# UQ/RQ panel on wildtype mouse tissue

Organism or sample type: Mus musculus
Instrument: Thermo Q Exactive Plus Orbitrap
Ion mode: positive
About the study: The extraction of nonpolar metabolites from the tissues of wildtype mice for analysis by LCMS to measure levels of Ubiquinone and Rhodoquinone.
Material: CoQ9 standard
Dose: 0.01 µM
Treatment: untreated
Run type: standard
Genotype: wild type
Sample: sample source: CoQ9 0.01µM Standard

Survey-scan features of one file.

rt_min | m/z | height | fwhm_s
6.59 | 669.6 | 1.0e5 | 14
6.60 | 610.6 | 7.2e4 | 12
6.61 | 663.5 | 1.8e5 | 6
6.62 | 612.6 | 7.4e4 | 9
6.64 | 696.7 | 1.6e5 | 17
6.66 | 701.4 | 2.8e5 | 14
6.66 | 663.5 | 2.3e5 | 8
6.66 | 638.6 | 1.8e5 | 5
6.66 | 686.4 | 8.2e4 | 7
6.67 | 664.6 | 1.2e5 | 3
6.70 | 685.4 | 1.6e5 | 14
6.70 | 612.6 | 8.1e4 | 5
6.72 | 696.7 | 2.3e5 | 7
6.72 | 666.7 | 9.9e4 | 3
6.74 | 663.5 | 2.1e5 | 4
6.77 | 697.7 | 1.1e5 | 16
6.81 | 686.4 | 6.5e4 | 6
6.83 | 879.6 | 9.6e4 | 26
6.83 | 612.6 | 7.0e4 | 6
6.85 | 701.4 | 2.0e5 | 5
6.87 | 663.5 | 1.5e5 | 2
6.88 | 666.6 | 1.4e5 | 14
6.89 | 686.4 | 7.2e4 | 6
6.90 | 833.2 | 1.4e5 | 3
6.90 | 612.6 | 6.3e4 | 3
6.94 | 701.4 | 2.2e5 | 24
6.94 | 685.4 | 1.7e5 | 7
6.94 | 680.5 | 8.6e4 | 16
6.95 | 832.2 | 3.9e5 | 4
6.97 | 853.2 | 7.2e4 | 10
6.98 | 855.2 | 5.4e4 | 10
6.99 | 832.2 | 4.6e5 | 2
6.99 | 834.2 | 3.3e5 | 8
7.02 | 702.4 | 9.0e4 | 6
7.02 | 612.6 | 7.6e4 | 7
7.06 | 685.4 | 1.4e5 | 6
7.06 | 702.4 | 9.7e4 | 6
7.06 | 612.6 | 6.2e4 | 5
7.08 | 834.2 | 1.3e5 | 4
7.10 | 833.2 | 1.5e5 | 7
7.19 | 685.4 | 1.5e5 | 7
7.19 | 702.4 | 9.5e4 | 10
7.19 | 612.6 | 7.5e4 | 7
7.24 | 663.5 | 1.9e5 | 10
7.26 | 685.4 | 1.5e5 | 10
7.27 | 612.6 | 7.4e4 | 8
7.39 | 685.4 | 1.5e5 | 4
7.39 | 702.4 | 9.1e4 | 10
7.39 | 612.6 | 7.2e4 | 4
7.43 | 686.4 | 6.5e4 | 9
7.46 | 663.5 | 1.5e5 | 3
7.52 | 685.4 | 1.3e5 | 7
7.54 | 612.6 | 6.4e4 | 7
7.58 | 603.5 | 6.2e4 | 30
7.60 | 685.5 | 1.1e5 | 4
7.60 | 680.5 | 7.3e4 | 17
7.63 | 663.5 | 1.8e5 | 3
7.73 | 685.4 | 1.2e5 | 7
7.75 | 701.4 | 2.4e5 | 18
7.75 | 663.5 | 2.1e5 | 6
7.75 | 685.4 | 1.8e5 | 2
7.75 | 680.5 | 7.6e4 | 10
7.75 | 612.6 | 7.5e4 | 5
7.75 | 603.5 | 6.9e4 | 21
7.75 | 923.8 | 6.2e4 | 175
7.77 | 664.5 | 1.0e5 | 2
7.80 | 612.6 | 7.2e4 | 13
7.83 | 663.5 | 1.6e5 | 11
7.88 | 685.4 | 1.1e5 | 4
7.98 | 680.5 | 6.7e4 | 13
8.02 | 663.5 | 1.7e5 | 4
8.02 | 612.6 | 6.9e4 | 1
8.04 | 663.5 | 1.7e5 | 1
8.04 | 685.4 | 1.3e5 | 4
8.04 | 612.6 | 7.5e4 | 3
8.04 | 603.5 | 6.5e4 | 2
8.07 | 603.5 | 6.4e4 | 1
8.09 | 664.5 | 9.1e4 | 1
8.11 | 612.6 | 8.8e4 | 2
8.11 | 603.5 | 6.6e4 | 3
8.12 | 685.4 | 1.3e5 | 3
8.13 | 680.5 | 6.8e4 | 6
8.14 | 612.6 | 6.0e4 | 1
8.14 | 686.4 | 5.8e4 | 2
8.14 | 612.6 | 8.6e4 | 1
8.19 | 702.4 | 6.5e4 | 5
8.19 | 612.6 | 6.4e4 | 3
8.20 | 663.5 | 1.3e5 | 1
8.21 | 906.3 | 1.6e5 | 12
8.21 | 907.3 | 1.5e5 | 12
8.21 | 680.5 | 7.0e4 | 1
8.25 | 701.4 | 1.8e5 | 5
8.25 | 685.4 | 1.2e5 | 2
8.25 | 897.7 | 8.4e4 | 211
8.25 | 917.7 | 7.4e4 | 313
8.25 | 612.6 | 7.4e4 | 2
8.25 | 869.7 | 6.8e4 | 322
8.27 | 680.5 | 6.9e4 | 5
8.27 | 615.6 | 5.4e4 | 9
8.28 | 612.6 | 6.3e4 | 1
